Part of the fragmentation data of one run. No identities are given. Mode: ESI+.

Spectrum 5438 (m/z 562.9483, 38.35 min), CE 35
150.875 507
368.097 779
402.245 875
527.615 999
528.319 904
545.572 958

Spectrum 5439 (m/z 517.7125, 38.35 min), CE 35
419.230 474
458.003 999
470.977 274
474.393 117
476.894 176
485.007 204
500.023 126

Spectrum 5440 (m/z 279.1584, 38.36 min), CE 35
106.975 15
149.063 121
166.952 125
200.870 30
202.946 14
204.867 999
216.161 14
220.775 20
233.177 30
234.905 12
237.238 17
243.293 15
248.212 13
259.103 30
261.015 64

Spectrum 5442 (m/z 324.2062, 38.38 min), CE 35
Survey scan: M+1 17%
212.119 30
268.261 999

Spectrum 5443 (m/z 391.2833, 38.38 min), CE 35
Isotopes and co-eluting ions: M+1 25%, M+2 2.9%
148.949 999
149.964 264
166.802 658
167.820 155
260.185 52
261.201 273
265.109 51
278.919 482
280.025 601
290.145 30
297.073 58
302.896 24
306.320 21
350.923 262
356.233 54
361.250 30
362.074 75
364.433 90
374.102 333
375.056 231

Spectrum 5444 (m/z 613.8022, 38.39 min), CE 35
318.720 185
358.024 408
397.402 273
410.417 392
415.108 117
455.188 304
517.258 536
523.800 662
549.267 185
567.212 999
574.673 616
585.322 422
589.882 623
595.472 282
596.569 407

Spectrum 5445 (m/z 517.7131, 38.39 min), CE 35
219.041 229
339.147 225
461.670 246
470.897 328
481.726 389
486.286 272
487.096 999
489.867 288
491.146 300
497.268 688

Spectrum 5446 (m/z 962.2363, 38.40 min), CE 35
586.103 824
608.024 299
916.277 999
943.741 396

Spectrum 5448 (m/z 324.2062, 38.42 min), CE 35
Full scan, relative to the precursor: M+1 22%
212.086 29
268.212 999

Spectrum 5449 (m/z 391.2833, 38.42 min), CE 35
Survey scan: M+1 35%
149.058 999
149.901 559
166.984 666
167.967 117
189.192 57
217.190 48
237.102 17
237.873 34
246.231 37
271.167 32
278.995 282
280.044 582
302.104 70
311.054 14
329.152 82
332.133 17
338.978 30
346.192 44
347.185 42
360.296 26
361.095 14
374.217 92
374.827 98

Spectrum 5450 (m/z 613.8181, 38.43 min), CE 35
460.417 223
472.447 545
532.149 249
570.740 429
594.151 830
595.931 310
604.298 999

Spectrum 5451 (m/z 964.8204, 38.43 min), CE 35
883.291 239
896.432 999

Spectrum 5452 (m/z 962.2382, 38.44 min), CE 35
614.636 999
908.722 649
926.316 376

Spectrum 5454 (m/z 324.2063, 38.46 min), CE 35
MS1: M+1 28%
212.092 28
268.180 999

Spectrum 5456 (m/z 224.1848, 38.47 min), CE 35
148.099 21
153.146 18
174.899 17
178.026 25
179.967 13
182.092 36
182.963 999
192.983 27
196.225 38
200.796 81
205.842 62
207.122 675
214.882 11

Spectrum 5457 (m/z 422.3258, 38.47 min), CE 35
237.231 181
251.297 31
258.763 61
301.203 76
319.282 26
359.029 41
372.826 54
377.071 29
379.359 48
391.105 999
392.443 132
394.135 27
394.777 81

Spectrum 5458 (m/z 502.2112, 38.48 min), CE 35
304.893 90
311.205 239
353.952 297
374.016 350
438.177 75
458.113 276
461.254 349
462.834 75
466.316 999
472.141 146
482.330 229
485.269 346
500.701 445

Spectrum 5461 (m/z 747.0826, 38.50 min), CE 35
279.689 147
424.032 349
633.264 164
648.947 659
668.372 79
671.216 999
701.000 380
703.069 630
708.783 235
721.127 396
724.571 482

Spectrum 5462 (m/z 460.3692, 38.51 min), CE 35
215.950 188
310.346 257
415.445 263
419.093 300
419.952 140
430.897 157
432.074 141
437.076 689
442.383 999
443.091 744
448.721 875

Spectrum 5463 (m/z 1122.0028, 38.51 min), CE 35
470.968 31
566.317 37
659.226 18
663.803 110
667.392 64
678.332 42
679.064 109
696.611 33
764.141 86
766.013 36
775.996 21
778.104 128
779.349 48
790.343 24
878.093 165
879.277 39
890.136 666
890.837 38
969.952 52
971.355 91
990.012 999
990.682 101
991.358 139
1078.161 45
1084.623 140
1110.726 118

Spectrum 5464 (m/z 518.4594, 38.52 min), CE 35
445.925 110
476.872 297
481.919 999
483.135 324
486.967 418
490.038 174
498.114 223
500.073 492
500.697 338
508.900 492
509.502 185

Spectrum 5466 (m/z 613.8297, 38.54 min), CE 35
265.090 214
499.396 236
567.081 54
569.083 999
573.789 119
595.034 239
596.396 126
600.277 336
602.734 849

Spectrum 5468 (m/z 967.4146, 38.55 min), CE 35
842.440 785
886.920 528
911.516 999

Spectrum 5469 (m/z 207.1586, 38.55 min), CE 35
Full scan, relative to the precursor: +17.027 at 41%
63.021 11
83.969 11
89.021 167
107.097 18
119.091 15
132.935 683
135.099 15
145.007 595
150.956 999
161.102 48
165.967 46
171.183 25
178.993 25
188.965 215
189.820 12
191.020 17
194.893 94

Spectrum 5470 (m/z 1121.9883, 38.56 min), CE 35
300.141 279
678.082 413
678.949 999
758.426 368
890.165 752

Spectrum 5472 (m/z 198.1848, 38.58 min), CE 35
67.066 196
68.943 400
71.064 131
71.930 51
79.037 267
81.008 283
82.983 999
84.914 170
85.953 155
93.033 306
95.006 340
96.064 77
97.021 971
100.015 307
106.966 515
109.043 189
110.017 61
111.020 542
114.028 441
121.101 844
128.023 364
135.044 282
139.029 181
140.095 124
156.128 418
156.951 355
161.105 33
162.953 255

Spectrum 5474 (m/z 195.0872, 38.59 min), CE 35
88.921 67
132.948 74
135.166 10
136.930 16
138.037 999
153.891 80
177.080 161
183.212 15

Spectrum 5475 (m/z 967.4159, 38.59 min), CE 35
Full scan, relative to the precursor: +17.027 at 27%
723.183 373
776.516 999
937.259 734

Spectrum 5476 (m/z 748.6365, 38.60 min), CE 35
618.315 324
638.629 482
695.344 199
705.066 563
712.395 999
730.324 283
739.236 725

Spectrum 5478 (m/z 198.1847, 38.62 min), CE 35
68.969 201
71.078 118
81.007 412
82.977 959
85.891 173
93.003 370
94.866 645
96.926 999
100.034 357
106.890 735
109.142 66
114.123 274
120.993 475
125.111 340
128.148 126
133.974 73
135.038 170
137.024 124
137.913 137
138.948 221
142.162 181
153.086 193
153.822 68
167.033 67
177.182 148
178.222 118
180.197 536
181.225 108

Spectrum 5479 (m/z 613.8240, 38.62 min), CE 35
174.119 117
252.034 177
309.296 193
455.528 379
517.917 221
524.261 156
526.975 999
562.521 773
567.551 323
573.110 564
576.111 134
584.903 153
585.798 145
596.234 124
597.856 112
607.998 420

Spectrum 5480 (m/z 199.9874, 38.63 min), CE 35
58.020 11
82.981 13
84.081 13
96.963 16
97.977 20
158.871 999
176.896 11
181.865 33

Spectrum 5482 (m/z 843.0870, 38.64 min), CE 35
506.758 371
783.617 328
806.557 999
824.287 239

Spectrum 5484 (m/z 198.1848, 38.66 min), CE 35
68.997 282
79.066 86
80.964 320
82.880 999
85.093 313
85.921 48
95.029 163
97.005 763
100.005 116
105.055 196
107.006 351
108.942 204
114.105 205
121.164 374
125.129 140
128.129 306
138.185 90
140.161 101
141.099 205
156.072 69
163.894 228
181.192 278

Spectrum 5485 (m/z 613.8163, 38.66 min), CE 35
291.051 207
352.991 152
385.095 293
397.146 172
405.237 999
414.936 286
485.091 477
551.299 336
552.831 699
572.091 298
573.404 668
576.696 606
577.330 142
584.475 654
586.904 310
595.500 553
596.373 648
605.353 324

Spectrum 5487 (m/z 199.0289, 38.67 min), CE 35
68.883 45
71.022 51
81.004 68
83.055 105
85.054 31
92.978 71
94.894 23
96.063 42
97.101 135
97.959 14
111.113 202
121.075 46
121.901 34
128.062 77
155.904 37
157.993 999
180.902 181

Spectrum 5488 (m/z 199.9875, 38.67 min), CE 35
96.115 25
112.026 20
158.885 999
176.947 12
182.018 70
182.877 16

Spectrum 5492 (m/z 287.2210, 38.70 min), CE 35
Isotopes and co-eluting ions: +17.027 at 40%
96.863 57
106.941 43
135.053 59
143.001 32
172.098 19
172.944 25
175.055 76
185.198 74
189.019 49
193.096 25
197.201 33
198.797 90
213.089 49
213.797 55
224.993 117
226.767 64
229.251 36
241.019 279
245.065 70
246.133 66
255.979 120
259.049 350
266.236 38
269.038 999
269.754 44

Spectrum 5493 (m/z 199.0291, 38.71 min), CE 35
67.075 18
69.961 19
73.968 37
78.907 34
82.111 18
82.939 155
83.940 20
93.067 56
95.018 64
96.975 140
98.061 28
100.044 30
106.928 62
110.992 157
113.857 41
121.005 88
122.038 37
123.135 22
124.049 22
125.085 39
127.883 34
157.964 999
163.069 90
170.025 39
171.158 20
175.785 25
180.204 49
181.101 264

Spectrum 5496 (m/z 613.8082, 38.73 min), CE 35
176.962 132
434.267 97
473.483 249
486.569 527
498.684 81
503.700 182
528.369 109
532.311 351
541.912 51
585.212 63
595.246 161
596.377 999

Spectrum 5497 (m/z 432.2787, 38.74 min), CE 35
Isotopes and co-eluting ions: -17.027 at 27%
203.061 27
309.131 12
312.177 19
371.843 12
385.457 20
387.102 34
391.026 11
415.297 999
418.967 12

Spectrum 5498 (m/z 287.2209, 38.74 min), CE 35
110.969 124
124.881 171
137.169 74
157.014 209
161.032 154
165.128 40
171.212 75
175.034 396
177.214 357
184.239 113
185.023 157
186.891 203
193.075 163
199.099 115
201.227 48
205.190 66
222.803 366
225.095 465
227.184 173
228.887 64
233.150 112
240.980 300
242.271 112
243.865 88
246.127 197
258.986 103
267.288 167
269.232 999

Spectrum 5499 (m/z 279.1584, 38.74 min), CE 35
108.891 115
115.047 69
145.015 152
146.861 203
149.017 999
154.981 77
161.208 105
163.153 139
166.972 691
170.918 73
189.178 88
191.183 186
195.196 133
201.043 83
209.195 139
218.958 71
221.215 219
223.014 318
233.075 213
236.075 92
237.017 344
237.929 395
243.068 601
250.216 67
258.884 225
261.275 750
262.123 417
264.145 66

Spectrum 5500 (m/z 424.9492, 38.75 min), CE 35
283.210 142
372.355 254
388.788 112
405.250 999
406.994 893
407.800 187

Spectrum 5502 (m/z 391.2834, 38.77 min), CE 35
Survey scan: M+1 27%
148.997 936
150.104 420
221.112 999
261.777 188
278.906 992
303.349 576
346.307 383
356.426 84
361.247 124

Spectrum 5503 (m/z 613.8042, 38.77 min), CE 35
278.281 137
397.391 339
451.935 563
455.135 999
481.082 387
592.602 965
596.279 255
597.054 176
598.532 964
605.482 281

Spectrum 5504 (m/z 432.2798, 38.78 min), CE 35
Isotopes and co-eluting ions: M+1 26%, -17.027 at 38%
327.103 16
350.385 29
364.261 30
369.044 30
378.712 26
396.211 29
411.988 32
415.235 999

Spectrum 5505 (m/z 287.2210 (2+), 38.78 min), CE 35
95.066 56
111.012 153
124.983 40
145.160 72
175.082 316
176.000 115
177.118 57
182.946 233
189.230 144
191.197 78
199.052 55
205.120 74
210.978 114
214.033 24
222.775 71
225.106 219
227.135 136
229.259 36
241.025 162
243.186 46
245.025 74
253.035 31
254.994 96
259.488 51
266.411 33
269.247 999
278.330 92
462.517 33

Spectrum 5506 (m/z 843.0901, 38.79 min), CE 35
246.966 135
766.409 657
770.411 164
779.589 154
815.722 180
823.580 999
824.848 691

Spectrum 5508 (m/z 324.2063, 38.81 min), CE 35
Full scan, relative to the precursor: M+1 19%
212.199 27
268.210 999

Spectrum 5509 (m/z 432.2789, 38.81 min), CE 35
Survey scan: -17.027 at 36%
391.094 14
400.070 16
408.994 22
413.302 22
415.206 999

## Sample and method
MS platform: LTQ-FT (Thermo Fisher Scientific)
This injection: blank injection
Title: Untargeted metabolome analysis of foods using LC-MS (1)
